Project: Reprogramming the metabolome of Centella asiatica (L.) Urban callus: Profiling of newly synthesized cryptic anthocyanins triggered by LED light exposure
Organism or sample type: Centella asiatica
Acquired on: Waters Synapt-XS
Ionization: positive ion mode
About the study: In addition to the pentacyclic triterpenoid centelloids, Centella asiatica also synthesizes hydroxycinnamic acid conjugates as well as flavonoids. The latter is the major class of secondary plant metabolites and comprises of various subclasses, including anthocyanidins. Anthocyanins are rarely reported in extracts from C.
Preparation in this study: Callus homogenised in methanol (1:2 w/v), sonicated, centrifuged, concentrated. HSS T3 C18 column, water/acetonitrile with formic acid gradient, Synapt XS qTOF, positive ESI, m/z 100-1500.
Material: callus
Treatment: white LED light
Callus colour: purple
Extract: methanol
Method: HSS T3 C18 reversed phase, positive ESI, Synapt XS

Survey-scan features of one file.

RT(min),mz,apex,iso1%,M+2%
5.88,187.144,2.8e2,-,-
5.89,227.105,1.9e2,-,-
5.90,191.009,2.7e2,-,-
5.91,582.309,1.8e2,-,-
5.91,354.317,1.8e2,-,-
5.92,354.311,2.3e2,-,-
5.93,171.128,3.5e2,-,-
5.94,277.143,2.6e2,-,-
5.94,194.134,2.4e2,-,-
5.95,303.170,4.8e2,-,-
5.95,191.013,2.9e2,-,-
5.95,421.199,2.8e2,-,-
5.97,499.185,1.8e2,-,-
5.97,525.263,2.0e2,-,-
5.97,281.136,2.0e2,-,-
5.97,247.190,2.3e2,-,-
5.97,525.252,1.9e2,38,-
5.98,224.148,3.7e2,-,-
5.98,354.316,2.2e2,-,-
5.98,279.182,1.8e2,-,-
5.99,200.003,3.8e2,-,-
5.99,230.143,2.0e2,-,-
5.99,200.010,4.0e2,-,-
5.99,372.127,3.8e2,-,-
6.00,270.169,2.3e2,-,-
6.00,499.190,2.2e2,-,-
6.00,372.124,3.6e2,-,-
6.01,567.284,2.5e2,-,-
6.02,400.216,4.4e2,-,-
6.02,199.113,3.3e2,-,-
6.02,701.271,2.1e2,-,-
6.02,358.186,1.9e2,-,-
6.03,285.122,5.3e2,-,-
6.03,199.115,3.2e2,-,-
6.03,181.102,3.0e2,-,-
6.03,259.140,2.4e2,-,-
6.03,305.141,2.4e2,-,-
6.03,218.155,2.1e2,-,-
6.03,677.311,2.5e2,-,-
6.03,218.159,2.4e2,-,-
6.03,384.216,2.0e2,-,-
6.03,433.105,1.8e2,-,-
6.03,730.217,1.9e2,-,-
6.04,358.194,2.1e2,-,-
6.05,363.144,3.1e2,-,-
6.05,358.134,3.0e2,-,-
6.05,384.222,2.8e2,-,-
6.05,363.152,2.5e2,-,-
6.05,209.571,4.4e2,-,-
6.05,230.088,3.5e2,-,-
6.07,247.189,2.0e2,-,-
6.08,377.122,4.1e2,-,-
6.08,280.120,3.1e2,-,-
6.11,201.141,3.0e2,-,-
6.11,354.315,2.5e2,-,-
6.12,191.008,2.8e2,-,-
6.12,187.143,2.9e2,-,-
6.12,321.140,2.8e2,-,-
6.12,446.189,2.0e2,-,-
6.13,197.098,1.9e2,-,-
6.13,303.136,3.4e2,-,-
6.14,283.188,3.7e2,-,-
6.14,265.176,2.6e2,-,-
6.14,191.010,2.6e2,-,-
6.14,247.185,2.5e2,-,-
6.15,280.124,3.2e2,-,-
6.16,399.128,2.9e2,-,-
6.16,187.144,2.8e2,-,-
6.16,280.120,2.4e2,-,-
6.16,194.136,2.3e2,-,-
6.17,191.010,2.6e2,-,-
6.18,187.141,2.0e2,-,-
6.19,158.015,2.9e2,-,-
6.20,247.188,2.2e2,-,-
6.20,388.163,2.7e2,-,-
6.21,354.319,1.9e2,-,-
6.21,330.193,3.6e2,-,-
6.22,361.155,1.9e2,-,-
6.22,174.146,1.8e2,-,-
6.22,280.120,2.0e2,-,-
6.23,301.129,2.6e2,-,-
6.23,249.081,2.0e2,-,-
6.23,354.179,3.2e2,-,-
6.23,224.146,3.0e2,-,-
6.23,376.160,2.4e2,-,-
6.23,354.313,2.3e2,-,-
6.23,391.134,2.3e2,-,-
6.24,242.169,2.4e2,-,-
6.24,187.146,2.4e2,-,-
6.24,370.202,2.8e2,-,-
6.25,335.163,5.2e2,-,-
6.25,470.195,2.5e2,-,-
6.25,263.161,1.8e2,-,-
6.26,231.072,2.6e2,-,-
6.27,488.209,3.7e2,34,-
6.27,224.149,3.3e2,-,-
6.27,171.128,2.0e2,-,-
6.27,218.122,1.8e2,-,-
6.28,158.972,3.0e2,-,-
6.28,354.316,2.5e2,-,-
6.28,415.094,2.3e2,-,-
6.29,411.125,5.0e2,18,12
6.29,359.129,4.9e2,-,-
6.29,341.118,4.4e2,-,-
6.29,353.117,2.9e2,-,-
6.29,415.101,3.7e2,-,-
6.29,395.171,3.4e2,-,-
6.32,187.143,2.5e2,-,-
6.33,162.072,2.4e2,-,-
6.33,414.183,2.1e2,-,-
6.33,191.011,2.2e2,-,-
6.34,171.165,3.2e2,-,-
6.34,194.134,2.5e2,-,-
6.36,280.123,3.6e2,-,-
6.37,331.130,4.9e2,-,-
6.37,353.118,3.2e2,-,-
6.38,222.132,3.5e2,-,-
6.38,279.184,2.0e2,-,-
6.40,200.006,4.5e2,-,-
6.40,426.234,3.8e2,-,-
6.42,414.140,4.1e2,30,-
6.43,187.143,2.9e2,-,-
6.43,166.064,2.4e2,-,-
6.44,280.124,3.0e2,-,-
6.44,191.011,2.3e2,-,-
6.44,174.146,1.9e2,-,-
6.45,276.159,5.8e2,-,-
6.46,211.127,2.0e2,-,-
6.46,354.326,1.8e2,-,-
6.47,199.197,1.9e2,-,-
6.47,231.149,1.9e2,-,-
6.48,280.121,3.2e2,-,-
6.50,394.170,2.7e2,-,-
6.50,171.166,2.7e2,-,-
6.50,280.124,2.2e2,-,-
6.51,309.062,2.4e2,-,-
6.51,165.069,2.4e2,-,-
6.51,211.124,2.0e2,-,-
6.52,247.188,2.2e2,-,-
6.52,354.319,1.9e2,-,-
6.53,171.163,2.8e2,-,-
6.53,426.235,5.8e2,31,-
6.53,392.159,3.2e2,-,-
6.55,229.161,2.0e2,-,-
6.55,392.154,4.8e2,24,-
6.55,259.133,2.9e2,-,-
6.55,194.136,1.8e2,-,-
6.56,397.109,5.6e2,-,-
6.56,419.185,2.0e2,-,-
6.57,194.132,1.9e2,-,-
6.57,190.069,3.2e2,-,-
6.57,279.184,2.0e2,-,-
6.57,283.191,1.9e2,-,-
6.57,351.200,2.5e2,-,-
6.57,463.174,2.2e2,-,-
6.58,167.133,4.0e2,-,-
6.58,171.164,3.2e2,-,-
6.58,354.314,2.2e2,-,-
6.59,433.206,2.0e2,-,-
6.60,354.317,2.2e2,-,-
6.60,433.219,2.1e2,-,-
6.60,330.229,1.8e2,-,-
6.61,356.185,2.5e2,-,-
6.61,361.144,1.9e2,-,-
6.61,180.116,1.8e2,-,-
6.63,361.157,2.8e2,-,-
6.63,560.274,2.1e2,-,-
6.63,413.176,2.4e2,-,-
6.64,280.121,3.2e2,-,-
6.64,247.189,2.4e2,-,-
6.65,280.124,3.3e2,-,-
6.66,361.178,2.5e2,-,-
6.66,339.195,3.3e2,-,-
6.66,194.135,2.4e2,-,-
6.66,375.163,2.3e2,-,-
6.66,447.182,5.1e2,-,-
6.66,302.178,3.4e2,-,-
6.67,419.189,3.1e2,-,-
6.67,361.173,2.7e2,-,-
6.67,397.207,4.3e2,-,-
6.68,300.117,3.6e2,-,-
6.68,382.231,3.5e2,-,-
6.69,363.102,1.9e2,-,-
6.70,191.010,2.5e2,-,-
6.70,358.147,2.7e2,-,-
6.71,363.109,3.4e2,-,-
6.71,341.123,1.8e2,-,-
6.72,247.185,2.0e2,-,-
6.72,316.217,2.8e2,-,-
6.73,332.132,3.8e2,-,-
6.73,290.111,1.8e2,-,-
6.74,291.133,2.5e2,-,-
6.74,354.321,1.9e2,-,-
6.74,249.083,3.8e2,-,-
6.74,351.197,3.3e2,-,-
6.74,347.105,2.4e2,-,-
6.74,358.195,3.0e2,-,-
6.75,399.121,2.5e2,-,-
6.76,332.136,2.9e2,-,-
6.76,397.110,3.6e2,-,-
